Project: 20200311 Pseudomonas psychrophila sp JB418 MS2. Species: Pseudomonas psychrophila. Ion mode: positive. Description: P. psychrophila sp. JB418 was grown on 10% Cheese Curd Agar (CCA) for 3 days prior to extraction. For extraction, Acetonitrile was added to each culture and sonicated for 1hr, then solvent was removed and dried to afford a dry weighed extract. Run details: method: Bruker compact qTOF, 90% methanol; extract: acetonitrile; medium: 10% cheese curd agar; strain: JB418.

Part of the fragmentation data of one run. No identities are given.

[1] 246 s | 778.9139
| m/z | rel. int. |
|---|---|
| 147.049 | 14 |
| 155.083 | 40 |
| 169.134 | 75 |
| 170.139 | 12 |
| 181.100 | 59 |
| 195.076 | 12 |
| 197.131 | 38 |
| 202.089 | 11 |
| 212.103 | 11 |
| 217.134 | 14 |
| 248.145 | 9 |
| 258.108 | 17 |
| 264.133 | 23 |
| 275.113 | 12 |
| 280.168 | 12 |
| 292.129 | 100 |
| 292.177 | 11 |
| 293.143 | 13 |
| 360.187 | 8 |
| 393.175 | 10 |
| 404.148 | 10 |
| 421.168 | 81 |
| 422.177 | 22 |
| 568.332 | 31 |
| 568.843 | 29 |
| 569.353 | 8 |
| 575.317 | 13 |
| 617.280 | 11 |
| 617.312 | 11 |
| 632.844 | 16 |
| 633.356 | 12 |
| 696.891 | 10 |
| 720.898 | 9 |
| 730.374 | 17 |
| 769.419 | 13 |
| 769.446 | 13 |

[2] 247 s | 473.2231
| m/z | rel. int. |
|---|---|
| 165.994 | 14 |
| 183.001 | 14 |
| 183.112 | 20 |
| 183.145 | 15 |
| 188.065 | 15 |
| 193.982 | 17 |
| 194.137 | 16 |
| 209.026 | 16 |
| 221.039 | 49 |
| 225.041 | 20 |
| 229.151 | 33 |
| 237.077 | 15 |
| 243.155 | 14 |
| 244.094 | 25 |
| 250.026 | 17 |
| 252.001 | 18 |
| 268.032 | 15 |
| 269.034 | 14 |
| 270.052 | 13 |
| 270.080 | 20 |
| 318.065 | 25 |
| 326.208 | 65 |
| 334.127 | 15 |
| 359.156 | 26 |
| 394.177 | 18 |
| 399.657 | 16 |
| 407.262 | 14 |
| 407.713 | 14 |
| 408.170 | 50 |
| 416.685 | 53 |
| 417.186 | 28 |
| 435.263 | 20 |
| 450.225 | 55 |
| 455.716 | 15 |
| 464.715 | 36 |
| 473.230 | 100 |

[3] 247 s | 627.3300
| m/z | rel. int. |
|---|---|
| 155.084 | 40 |
| 156.081 | 28 |
| 162.110 | 19 |
| 166.093 | 17 |
| 183.152 | 41 |
| 185.164 | 96 |
| 186.166 | 19 |
| 188.077 | 17 |
| 213.160 | 100 |
| 214.160 | 44 |
| 217.132 | 79 |
| 218.141 | 19 |
| 233.161 | 24 |
| 245.130 | 44 |
| 245.163 | 18 |
| 252.150 | 20 |
| 261.122 | 24 |
| 263.140 | 35 |
| 317.667 | 26 |
| 318.156 | 30 |
| 331.197 | 18 |
| 376.218 | 25 |
| 391.196 | 32 |
| 408.191 | 24 |
| 439.737 | 36 |
| 459.750 | 17 |
| 463.404 | 20 |
| 473.001 | 17 |
| 480.261 | 22 |
| 484.733 | 17 |
| 501.198 | 17 |
| 521.254 | 78 |
| 521.768 | 59 |
| 522.258 | 20 |
| 526.623 | 17 |
| 615.869 | 17 |

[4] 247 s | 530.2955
| m/z | rel. int. |
|---|---|
| 155.084 | 71 |
| 157.016 | 3 |
| 159.111 | 3 |
| 164.083 | 3 |
| 166.166 | 4 |
| 173.092 | 4 |
| 181.025 | 3 |
| 183.147 | 9 |
| 195.107 | 3 |
| 217.135 | 6 |
| 229.155 | 100 |
| 230.164 | 14 |
| 245.129 | 4 |
| 262.051 | 4 |
| 284.145 | 5 |
| 322.180 | 4 |
| 326.191 | 3 |
| 334.408 | 3 |
| 344.098 | 3 |
| 353.687 | 3 |
| 362.739 | 3 |
| 370.064 | 3 |
| 371.200 | 4 |
| 393.151 | 3 |
| 394.170 | 3 |
| 399.664 | 7 |
| 401.179 | 5 |
| 402.255 | 3 |
| 406.234 | 3 |
| 424.692 | 4 |
| 424.819 | 3 |
| 437.139 | 3 |
| 442.276 | 3 |
| 472.191 | 3 |
| 483.708 | 4 |
| 518.625 | 3 |

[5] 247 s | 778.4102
| m/z | rel. int. |
|---|---|
| 147.048 | 15 |
| 155.083 | 43 |
| 169.106 | 18 |
| 169.136 | 69 |
| 170.134 | 10 |
| 181.098 | 55 |
| 192.108 | 9 |
| 197.127 | 15 |
| 199.109 | 14 |
| 202.090 | 13 |
| 217.137 | 11 |
| 226.157 | 9 |
| 245.160 | 12 |
| 254.151 | 9 |
| 258.074 | 19 |
| 258.112 | 10 |
| 258.131 | 12 |
| 275.105 | 10 |
| 292.129 | 100 |
| 293.127 | 10 |
| 293.146 | 13 |
| 308.206 | 11 |
| 310.212 | 20 |
| 404.141 | 13 |
| 421.169 | 74 |
| 422.170 | 20 |
| 422.199 | 16 |
| 423.182 | 9 |
| 568.330 | 38 |
| 568.849 | 23 |
| 573.300 | 11 |
| 617.292 | 12 |
| 632.849 | 20 |
| 720.903 | 9 |
| 730.378 | 9 |
| 778.418 | 18 |

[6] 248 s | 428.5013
| m/z | rel. int. |
|---|---|
| 148.060 | 46 |
| 157.062 | 34 |
| 172.995 | 35 |
| 190.867 | 48 |
| 198.967 | 73 |
| 198.992 | 35 |
| 199.073 | 31 |
| 200.999 | 34 |
| 219.153 | 45 |
| 234.988 | 37 |
| 241.075 | 38 |
| 245.121 | 52 |
| 246.037 | 36 |
| 247.138 | 43 |
| 252.983 | 30 |
| 253.028 | 41 |
| 269.036 | 37 |
| 271.051 | 44 |
| 277.003 | 44 |
| 299.046 | 42 |
| 318.168 | 31 |
| 322.190 | 83 |
| 328.798 | 70 |
| 334.809 | 51 |
| 335.143 | 38 |
| 343.139 | 33 |
| 348.133 | 32 |
| 357.137 | 100 |
| 358.714 | 33 |
| 366.141 | 40 |
| 366.165 | 39 |
| 401.799 | 32 |
| 407.665 | 53 |
| 408.672 | 51 |
| 421.664 | 61 |
| 422.169 | 63 |

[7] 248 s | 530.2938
| m/z | rel. int. |
|---|---|
| 155.083 | 67 |
| 156.083 | 15 |
| 159.111 | 6 |
| 160.008 | 5 |
| 176.108 | 5 |
| 183.149 | 7 |
| 186.132 | 6 |
| 198.124 | 5 |
| 217.137 | 11 |
| 229.156 | 100 |
| 230.162 | 17 |
| 231.157 | 9 |
| 231.885 | 5 |
| 254.773 | 6 |
| 256.143 | 7 |
| 274.184 | 6 |
| 280.119 | 7 |
| 282.168 | 5 |
| 284.139 | 15 |
| 292.171 | 5 |
| 316.981 | 6 |
| 318.118 | 5 |
| 318.268 | 6 |
| 324.131 | 7 |
| 358.806 | 5 |
| 375.127 | 6 |
| 380.203 | 6 |
| 385.665 | 6 |
| 400.166 | 6 |
| 400.192 | 8 |
| 400.659 | 8 |
| 413.006 | 8 |
| 421.250 | 6 |
| 432.077 | 5 |
| 466.756 | 6 |
| 483.718 | 6 |

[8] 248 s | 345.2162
| m/z | rel. int. |
|---|---|
| 153.099 | 5 |
| 155.985 | 7 |
| 165.075 | 6 |
| 166.056 | 15 |
| 173.147 | 6 |
| 178.134 | 18 |
| 183.149 | 8 |
| 184.157 | 6 |
| 195.128 | 6 |
| 205.145 | 6 |
| 206.141 | 7 |
| 211.136 | 13 |
| 214.057 | 5 |
| 217.145 | 6 |
| 217.940 | 5 |
| 222.034 | 8 |
| 222.968 | 6 |
| 223.159 | 78 |
| 224.165 | 9 |
| 227.047 | 5 |
| 229.155 | 30 |
| 230.177 | 7 |
| 233.143 | 6 |
| 234.125 | 9 |
| 241.084 | 6 |
| 248.791 | 5 |
| 251.152 | 100 |
| 252.159 | 18 |
| 261.137 | 9 |
| 279.153 | 12 |
| 291.216 | 7 |
| 299.119 | 5 |
| 303.671 | 6 |
| 325.252 | 6 |
| 331.049 | 8 |
| 331.173 | 6 |

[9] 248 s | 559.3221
| m/z | rel. int. |
|---|---|
| 155.122 | 25 |
| 166.090 | 24 |
| 167.090 | 14 |
| 168.073 | 18 |
| 169.136 | 15 |
| 171.070 | 15 |
| 183.110 | 22 |
| 185.059 | 17 |
| 185.166 | 100 |
| 186.161 | 15 |
| 199.079 | 17 |
| 199.187 | 17 |
| 213.159 | 50 |
| 214.164 | 18 |
| 216.099 | 17 |
| 228.130 | 19 |
| 263.143 | 33 |
| 306.179 | 17 |
| 311.171 | 14 |
| 322.188 | 67 |
| 327.212 | 16 |
| 332.210 | 16 |
| 360.186 | 28 |
| 366.707 | 16 |
| 397.227 | 17 |
| 426.221 | 21 |
| 435.228 | 29 |
| 435.261 | 45 |
| 444.750 | 16 |
| 457.243 | 16 |
| 465.765 | 14 |
| 518.266 | 15 |
| 536.279 | 15 |
| 547.537 | 16 |
| 548.357 | 16 |
| 548.402 | 18 |

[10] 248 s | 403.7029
| m/z | rel. int. |
|---|---|
| 148.069 | 6 |
| 153.107 | 4 |
| 169.098 | 34 |
| 170.102 | 5 |
| 181.099 | 4 |
| 183.114 | 3 |
| 194.122 | 5 |
| 208.125 | 4 |
| 217.134 | 32 |
| 218.133 | 4 |
| 219.150 | 47 |
| 220.156 | 9 |
| 227.098 | 6 |
| 227.114 | 5 |
| 245.116 | 100 |
| 246.116 | 15 |
| 247.143 | 41 |
| 248.145 | 6 |
| 268.167 | 5 |
| 288.176 | 7 |
| 296.158 | 7 |
| 296.194 | 4 |
| 298.155 | 4 |
| 300.175 | 7 |
| 316.166 | 7 |
| 316.207 | 4 |
| 317.176 | 5 |
| 318.183 | 19 |
| 321.195 | 5 |
| 344.194 | 4 |
| 349.188 | 5 |
| 365.204 | 6 |
| 374.221 | 4 |
| 387.243 | 5 |
| 392.188 | 7 |
| 393.202 | 3 |

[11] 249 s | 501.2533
| m/z | rel. int. |
|---|---|
| 155.089 | 11 |
| 172.119 | 5 |
| 173.127 | 7 |
| 183.162 | 5 |
| 185.159 | 3 |
| 193.089 | 3 |
| 193.113 | 3 |
| 204.141 | 4 |
| 213.087 | 9 |
| 217.137 | 4 |
| 222.008 | 3 |
| 230.114 | 100 |
| 230.160 | 4 |
| 231.118 | 20 |
| 233.140 | 3 |
| 254.108 | 3 |
| 261.110 | 3 |
| 282.163 | 4 |
| 287.147 | 5 |
| 312.159 | 4 |
| 327.133 | 4 |
| 337.227 | 8 |
| 337.277 | 3 |
| 365.216 | 12 |
| 370.267 | 3 |
| 373.210 | 5 |
| 387.214 | 3 |
| 396.215 | 5 |
| 408.197 | 4 |
| 412.090 | 3 |
| 412.877 | 3 |
| 422.849 | 3 |
| 434.274 | 3 |
| 468.263 | 4 |
| 473.746 | 3 |
| 476.249 | 6 |

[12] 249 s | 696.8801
| m/z | rel. int. |
|---|---|
| 155.079 | 39 |
| 155.100 | 17 |
| 167.086 | 23 |
| 169.138 | 100 |
| 185.097 | 28 |
| 195.082 | 29 |
| 196.080 | 16 |
| 197.128 | 46 |
| 212.099 | 32 |
| 213.093 | 21 |
| 217.136 | 25 |
| 230.113 | 62 |
| 231.124 | 20 |
| 240.099 | 47 |
| 241.082 | 23 |
| 254.153 | 20 |
| 258.111 | 80 |
| 259.103 | 31 |
| 264.135 | 23 |
| 338.130 | 24 |
| 349.911 | 16 |
| 436.210 | 17 |
| 437.203 | 38 |
| 454.232 | 25 |
| 471.274 | 17 |
| 473.220 | 18 |
| 550.284 | 25 |
| 567.312 | 21 |
| 568.330 | 90 |
| 568.831 | 74 |
| 568.930 | 18 |
| 569.334 | 42 |
| 687.941 | 34 |
| 688.378 | 49 |
| 688.887 | 23 |
| 696.882 | 21 |

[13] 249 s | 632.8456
| m/z | rel. int. |
|---|---|
| 153.069 | 20 |
| 155.084 | 69 |
| 169.133 | 78 |
| 181.098 | 75 |
| 185.167 | 24 |
| 199.111 | 51 |
| 201.132 | 20 |
| 209.090 | 62 |
| 213.170 | 18 |
| 217.129 | 24 |
| 227.106 | 29 |
| 254.142 | 18 |
| 280.164 | 100 |
| 308.155 | 60 |
| 308.188 | 45 |
| 309.170 | 20 |
| 324.162 | 17 |
| 326.168 | 32 |
| 326.205 | 29 |
| 385.227 | 42 |
| 393.247 | 34 |
| 394.248 | 27 |
| 412.735 | 24 |
| 421.253 | 25 |
| 439.243 | 32 |
| 439.274 | 25 |
| 467.270 | 20 |
| 470.270 | 27 |
| 478.279 | 49 |
| 479.327 | 18 |
| 483.730 | 18 |
| 484.529 | 19 |
| 553.332 | 24 |
| 569.339 | 26 |
| 575.319 | 31 |
| 579.046 | 21 |

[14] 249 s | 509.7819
| m/z | rel. int. |
|---|---|
| 153.072 | 18 |
| 155.127 | 19 |
| 157.060 | 21 |
| 157.107 | 17 |
| 158.119 | 25 |
| 183.115 | 53 |
| 185.161 | 42 |
| 199.067 | 23 |
| 200.140 | 45 |
| 201.136 | 17 |
| 211.104 | 57 |
| 213.162 | 16 |
| 216.099 | 37 |
| 226.086 | 24 |
| 228.135 | 100 |
| 229.146 | 26 |
| 244.094 | 52 |
| 305.160 | 23 |
| 306.165 | 17 |
| 322.186 | 34 |
| 323.191 | 25 |
| 340.158 | 26 |
| 357.178 | 34 |
| 362.028 | 16 |
| 405.726 | 45 |
| 406.231 | 34 |
| 409.166 | 19 |
| 409.190 | 16 |
| 435.269 | 64 |
| 436.210 | 17 |
| 436.281 | 20 |
| 437.173 | 16 |
| 437.213 | 16 |
| 454.193 | 24 |
| 455.185 | 20 |
| 507.292 | 47 |

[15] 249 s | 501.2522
| m/z | rel. int. |
|---|---|
| 155.081 | 20 |
| 169.103 | 4 |
| 173.130 | 9 |
| 183.148 | 6 |
| 199.122 | 5 |
| 204.133 | 5 |
| 205.040 | 6 |
| 213.087 | 14 |
| 217.157 | 4 |
| 230.114 | 100 |
| 231.122 | 7 |
| 232.113 | 5 |
| 233.033 | 4 |
| 233.133 | 4 |
| 245.123 | 8 |
| 252.135 | 5 |
| 261.120 | 17 |
| 261.151 | 6 |
| 262.134 | 4 |
| 263.141 | 5 |
| 268.181 | 4 |
| 306.980 | 4 |
| 337.217 | 12 |
| 338.226 | 5 |
| 365.220 | 15 |
| 365.267 | 4 |
| 368.949 | 4 |
| 370.287 | 4 |
| 382.242 | 8 |
| 417.199 | 5 |
| 435.270 | 4 |
| 446.062 | 4 |
| 472.208 | 5 |
| 477.247 | 4 |
| 484.313 | 6 |
| 485.306 | 4 |

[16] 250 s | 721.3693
| m/z | rel. int. |
|---|---|
| 145.050 | 28 |
| 150.093 | 43 |
| 158.097 | 15 |
| 164.110 | 20 |
| 175.122 | 18 |
| 180.101 | 63 |
| 182.122 | 18 |
| 183.118 | 14 |
| 192.100 | 15 |
| 194.114 | 19 |
| 199.111 | 16 |
| 216.120 | 15 |
| 219.164 | 21 |
| 244.092 | 18 |
| 247.143 | 17 |
| 275.172 | 15 |
| 291.169 | 18 |
| 293.181 | 16 |
| 303.171 | 33 |
| 304.169 | 19 |
| 318.188 | 16 |
| 321.184 | 17 |
| 435.258 | 15 |
| 598.331 | 100 |
| 598.827 | 64 |
| 598.886 | 16 |
| 599.330 | 24 |
| 599.810 | 17 |
| 604.312 | 14 |
| 604.820 | 28 |
| 605.323 | 17 |
| 613.325 | 89 |
| 613.435 | 22 |
| 613.851 | 67 |
| 614.330 | 49 |
| 631.351 | 18 |

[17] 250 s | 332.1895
| m/z | rel. int. |
|---|---|
| 148.025 | 12 |
| 150.016 | 13 |
| 155.119 | 22 |
| 175.118 | 28 |
| 177.029 | 11 |
| 180.913 | 21 |
| 185.104 | 10 |
| 198.142 | 12 |
| 199.186 | 16 |
| 201.130 | 36 |
| 202.127 | 19 |
| 203.073 | 11 |
| 218.081 | 12 |
| 218.862 | 21 |
| 225.085 | 12 |
| 225.184 | 14 |
| 234.891 | 11 |
| 236.890 | 14 |
| 247.239 | 12 |
| 248.197 | 16 |
| 253.165 | 32 |
| 253.194 | 24 |
| 254.182 | 14 |
| 254.880 | 11 |
| 259.141 | 11 |
| 263.135 | 19 |
| 271.001 | 11 |
| 288.205 | 100 |
| 289.203 | 16 |
| 290.119 | 12 |
| 304.901 | 10 |
| 305.160 | 22 |
| 305.223 | 13 |
| 306.169 | 12 |
| 317.660 | 14 |
| 322.180 | 25 |

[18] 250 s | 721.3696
| m/z | rel. int. |
|---|---|
| 150.093 | 43 |
| 156.111 | 13 |
| 164.111 | 14 |
| 166.089 | 18 |
| 180.105 | 39 |
| 182.116 | 15 |
| 194.119 | 14 |
| 199.071 | 13 |
| 200.143 | 15 |
| 209.056 | 15 |
| 216.123 | 20 |
| 217.133 | 13 |
| 219.154 | 15 |
| 243.129 | 11 |
| 244.091 | 12 |
| 247.140 | 19 |
| 263.178 | 13 |
| 271.181 | 12 |
| 293.190 | 19 |
| 303.173 | 20 |
| 305.154 | 15 |
| 321.179 | 13 |
| 582.959 | 11 |
| 598.320 | 71 |
| 598.823 | 67 |
| 598.890 | 11 |
| 599.333 | 21 |
| 599.388 | 13 |
| 599.846 | 15 |
| 604.314 | 19 |
| 604.808 | 13 |
| 604.833 | 15 |
| 613.341 | 100 |
| 613.829 | 72 |
| 614.336 | 44 |
| 622.323 | 27 |

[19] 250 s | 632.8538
| m/z | rel. int. |
|---|---|
| 155.080 | 49 |
| 169.106 | 30 |
| 169.134 | 45 |
| 181.099 | 59 |
| 197.102 | 23 |
| 197.144 | 24 |
| 199.107 | 76 |
| 209.090 | 84 |
| 209.113 | 24 |
| 210.144 | 20 |
| 217.131 | 26 |
| 226.152 | 21 |
| 227.112 | 49 |
| 230.108 | 22 |
| 245.131 | 21 |
| 280.163 | 100 |
| 302.144 | 24 |
| 308.159 | 28 |
| 309.175 | 22 |
| 310.222 | 37 |
| 326.172 | 54 |
| 326.201 | 24 |
| 329.048 | 19 |
| 385.215 | 31 |
| 393.255 | 34 |
| 421.247 | 54 |
| 439.255 | 27 |
| 470.263 | 31 |
| 470.767 | 25 |
| 478.267 | 40 |
| 492.806 | 29 |
| 496.262 | 28 |
| 501.203 | 20 |
| 568.341 | 25 |
| 568.830 | 32 |
| 632.854 | 31 |

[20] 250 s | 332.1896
| m/z | rel. int. |
|---|---|
| 144.992 | 7 |
| 155.116 | 11 |
| 172.881 | 7 |
| 175.123 | 14 |
| 183.150 | 9 |
| 183.874 | 11 |
| 184.124 | 11 |
| 185.168 | 7 |
| 201.125 | 100 |
| 201.171 | 14 |
| 202.127 | 15 |
| 211.153 | 10 |
| 229.188 | 8 |
| 236.880 | 13 |
| 245.867 | 9 |
| 249.090 | 7 |
| 250.100 | 8 |
| 253.164 | 39 |
| 254.166 | 11 |
| 261.069 | 9 |
| 266.243 | 8 |
| 270.048 | 7 |
| 270.184 | 8 |
| 271.176 | 7 |
| 288.208 | 47 |
| 289.070 | 7 |
| 289.211 | 14 |
| 300.084 | 7 |
| 305.154 | 45 |
| 320.129 | 8 |
| 322.143 | 9 |
| 322.188 | 27 |
| 323.115 | 7 |
| 323.195 | 9 |

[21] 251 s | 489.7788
| m/z | rel. int. |
|---|---|
| 166.085 | 7 |
| 167.083 | 8 |
| 173.132 | 68 |
| 174.133 | 8 |
| 181.066 | 18 |
| 195.112 | 6 |
| 196.118 | 5 |
| 198.086 | 9 |
| 198.125 | 19 |
| 201.122 | 13 |
| 211.161 | 7 |
| 226.120 | 48 |
| 227.093 | 6 |
| 229.155 | 100 |
| 230.167 | 17 |
| 243.160 | 6 |
| 270.056 | 6 |
| 276.151 | 9 |
| 315.175 | 6 |
| 322.179 | 10 |
| 324.181 | 6 |
| 326.206 | 97 |
| 327.207 | 27 |
| 335.147 | 7 |
| 340.158 | 37 |
| 341.156 | 12 |
| 357.179 | 8 |
| 376.222 | 7 |
| 413.373 | 6 |
| 425.246 | 20 |
| 426.265 | 6 |
| 435.272 | 6 |
| 437.214 | 7 |
| 437.281 | 6 |
| 453.249 | 56 |
| 454.247 | 11 |

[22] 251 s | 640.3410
| m/z | rel. int. |
|---|---|
| 150.094 | 34 |
| 180.108 | 18 |
| 183.113 | 47 |
| 198.114 | 25 |
| 199.074 | 34 |
| 200.149 | 25 |
| 212.138 | 29 |
| 216.120 | 39 |
| 217.125 | 19 |
| 226.121 | 20 |
| 240.099 | 31 |
| 242.158 | 19 |
| 244.100 | 25 |
| 260.172 | 25 |
| 263.184 | 21 |
| 269.124 | 24 |
| 303.165 | 53 |
| 305.162 | 19 |
| 321.179 | 28 |
| 322.209 | 19 |
| 340.118 | 17 |
| 435.270 | 18 |
| 514.709 | 22 |
| 534.229 | 18 |
| 563.788 | 19 |
| 598.314 | 71 |
| 598.390 | 25 |
| 598.845 | 44 |
| 599.336 | 17 |
| 599.437 | 18 |
| 599.837 | 19 |
| 605.317 | 32 |
| 613.327 | 100 |
| 613.833 | 95 |
| 614.337 | 28 |
| 622.826 | 20 |

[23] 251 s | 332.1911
| m/z | rel. int. |
|---|---|
| 155.115 | 14 |
| 162.869 | 10 |
| 164.997 | 10 |
| 172.878 | 10 |
| 175.121 | 41 |
| 183.113 | 10 |
| 184.113 | 12 |
| 188.886 | 11 |
| 199.202 | 12 |
| 201.128 | 76 |
| 202.966 | 10 |
| 219.097 | 10 |
| 220.893 | 10 |
| 223.060 | 19 |
| 227.875 | 11 |
| 229.160 | 11 |
| 232.108 | 11 |
| 253.164 | 43 |
| 257.918 | 10 |
| 270.180 | 17 |
| 271.168 | 20 |
| 271.209 | 11 |
| 278.817 | 11 |
| 280.973 | 13 |
| 285.233 | 11 |
| 288.124 | 11 |
| 288.203 | 100 |
| 289.209 | 37 |
| 289.245 | 10 |
| 290.986 | 10 |
| 293.996 | 12 |
| 298.207 | 10 |
| 305.159 | 16 |
| 305.191 | 16 |
| 306.165 | 14 |
| 322.184 | 40 |

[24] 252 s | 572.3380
| m/z | rel. int. |
|---|---|
| 147.085 | 11 |
| 156.083 | 11 |
| 163.991 | 10 |
| 169.134 | 83 |
| 170.141 | 12 |
| 183.149 | 18 |
| 185.167 | 24 |
| 186.167 | 11 |
| 195.121 | 13 |
| 197.128 | 51 |
| 199.055 | 8 |
| 217.131 | 55 |
| 219.147 | 19 |
| 226.140 | 10 |
| 245.128 | 40 |
| 247.143 | 10 |
| 261.130 | 10 |
| 279.167 | 28 |
| 326.193 | 8 |
| 337.220 | 12 |
| 357.158 | 14 |
| 360.197 | 23 |
| 368.057 | 17 |
| 376.220 | 33 |
| 377.222 | 8 |
| 377.251 | 12 |
| 379.053 | 8 |
| 406.756 | 12 |
| 407.180 | 9 |
| 408.187 | 14 |
| 423.232 | 12 |
| 423.418 | 9 |
| 449.359 | 8 |
| 473.278 | 100 |
| 474.288 | 26 |
| 520.281 | 18 |

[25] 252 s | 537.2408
| m/z | rel. int. |
|---|---|
| 147.047 | 43 |
| 169.141 | 42 |
| 181.097 | 100 |
| 197.128 | 30 |
| 199.113 | 32 |
| 216.093 | 32 |
| 216.928 | 28 |
| 239.041 | 28 |
| 253.102 | 30 |
| 275.098 | 43 |
| 292.126 | 51 |
| 302.153 | 33 |
| 311.200 | 30 |
| 316.135 | 31 |
| 365.122 | 31 |
| 416.189 | 29 |
| 421.153 | 40 |
| 425.154 | 28 |
| 455.251 | 29 |
| 463.265 | 33 |
| 465.875 | 29 |
| 476.782 | 29 |
| 482.883 | 29 |
| 483.570 | 32 |
| 486.767 | 38 |
| 492.745 | 68 |
| 493.243 | 43 |
| 497.232 | 33 |
| 499.236 | 36 |
| 507.911 | 31 |
| 516.752 | 59 |
| 517.253 | 31 |
| 526.266 | 40 |
| 532.236 | 29 |
| 532.569 | 45 |
| 533.008 | 42 |

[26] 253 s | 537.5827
| m/z | rel. int. |
|---|---|
| 146.062 | 34 |
| 147.044 | 42 |
| 169.136 | 33 |
| 173.134 | 25 |
| 181.100 | 100 |
| 182.089 | 27 |
| 183.038 | 26 |
| 201.074 | 24 |
| 217.146 | 25 |
| 258.080 | 29 |
| 264.137 | 55 |
| 275.096 | 39 |
| 278.064 | 27 |
| 284.083 | 25 |
| 292.128 | 97 |
| 302.106 | 34 |
| 307.097 | 25 |
| 308.070 | 36 |
| 312.129 | 26 |
| 326.014 | 26 |
| 326.100 | 34 |
| 328.159 | 29 |
| 341.103 | 30 |
| 349.430 | 27 |
| 384.875 | 26 |
| 392.190 | 40 |
| 393.092 | 29 |
| 397.773 | 26 |
| 404.185 | 36 |
| 408.968 | 34 |
| 415.475 | 26 |
| 421.668 | 29 |
| 517.293 | 26 |
| 531.579 | 48 |
| 531.921 | 45 |
| 532.630 | 30 |

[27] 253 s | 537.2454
| m/z | rel. int. |
|---|---|
| 147.045 | 28 |
| 164.067 | 11 |
| 169.130 | 16 |
| 170.042 | 15 |
| 181.097 | 60 |
| 182.098 | 15 |
| 182.123 | 11 |
| 183.117 | 14 |
| 191.074 | 11 |
| 193.098 | 12 |
| 196.136 | 12 |
| 205.013 | 12 |
| 226.122 | 11 |
| 233.085 | 11 |
| 249.150 | 14 |
| 258.077 | 12 |
| 275.104 | 17 |
| 280.076 | 17 |
| 292.127 | 42 |
| 292.684 | 11 |
| 293.123 | 12 |
| 293.161 | 15 |
| 308.203 | 12 |
| 309.086 | 16 |
| 320.089 | 13 |
| 421.161 | 31 |
| 429.877 | 11 |
| 435.215 | 14 |
| 455.250 | 11 |
| 464.858 | 11 |
| 468.995 | 11 |
| 490.286 | 11 |
| 499.916 | 11 |
| 531.573 | 34 |
| 531.913 | 25 |
| 537.251 | 100 |

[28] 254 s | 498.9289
| m/z | rel. int. |
|---|---|
| 156.112 | 6 |
| 158.095 | 5 |
| 169.100 | 18 |
| 186.118 | 6 |
| 188.906 | 5 |
| 199.102 | 12 |
| 199.125 | 6 |
| 200.109 | 6 |
| 209.091 | 6 |
| 217.130 | 22 |
| 218.132 | 6 |
| 219.149 | 100 |
| 220.156 | 7 |
| 227.107 | 16 |
| 231.187 | 6 |
| 234.109 | 5 |
| 244.091 | 5 |
| 247.142 | 61 |
| 248.142 | 5 |
| 258.147 | 6 |
| 292.066 | 5 |
| 296.150 | 6 |
| 304.692 | 6 |
| 318.174 | 16 |
| 377.444 | 5 |
| 398.153 | 5 |
| 403.489 | 7 |
| 416.880 | 13 |
| 417.195 | 6 |
| 422.672 | 5 |
| 438.211 | 6 |
| 461.290 | 7 |
| 467.255 | 16 |
| 467.749 | 6 |
| 468.267 | 5 |
| 478.219 | 6 |

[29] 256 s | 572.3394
| m/z | rel. int. |
|---|---|
| 157.991 | 4 |
| 167.119 | 8 |
| 168.974 | 5 |
| 169.134 | 53 |
| 170.133 | 6 |
| 185.174 | 6 |
| 195.121 | 4 |
| 197.130 | 45 |
| 198.133 | 11 |
| 199.107 | 6 |
| 217.133 | 28 |
| 218.133 | 4 |
| 219.144 | 6 |
| 225.120 | 4 |
| 227.103 | 7 |
| 245.126 | 25 |
| 246.130 | 9 |
| 247.142 | 10 |
| 270.053 | 4 |
| 279.175 | 20 |
| 285.239 | 4 |
| 294.183 | 4 |
| 326.166 | 4 |
| 327.175 | 4 |
| 342.188 | 9 |
| 360.185 | 12 |
| 361.217 | 4 |
| 376.220 | 36 |
| 377.230 | 9 |
| 409.229 | 5 |
| 453.866 | 4 |
| 455.152 | 4 |
| 473.275 | 100 |
| 474.282 | 28 |
| 475.278 | 8 |
| 496.776 | 4 |

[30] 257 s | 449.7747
| m/z | rel. int. |
|---|---|
| 154.098 | 37 |
| 155.081 | 51 |
| 161.108 | 29 |
| 165.004 | 31 |
| 169.108 | 55 |
| 169.134 | 30 |
| 173.127 | 40 |
| 186.137 | 52 |
| 214.133 | 61 |
| 220.121 | 41 |
| 226.081 | 30 |
| 226.099 | 56 |
| 231.130 | 31 |
| 231.169 | 96 |
| 232.189 | 67 |
| 236.212 | 41 |
| 273.062 | 31 |
| 278.104 | 31 |
| 278.153 | 77 |
| 278.182 | 100 |
| 295.169 | 36 |
| 296.096 | 29 |
| 298.032 | 30 |
| 319.062 | 29 |
| 327.686 | 51 |
| 335.010 | 36 |
| 356.678 | 34 |
| 364.993 | 31 |
| 369.166 | 29 |
| 370.238 | 31 |
| 372.146 | 29 |
| 391.094 | 31 |
| 391.190 | 29 |
| 418.308 | 30 |
| 430.251 | 45 |
| 448.253 | 58 |
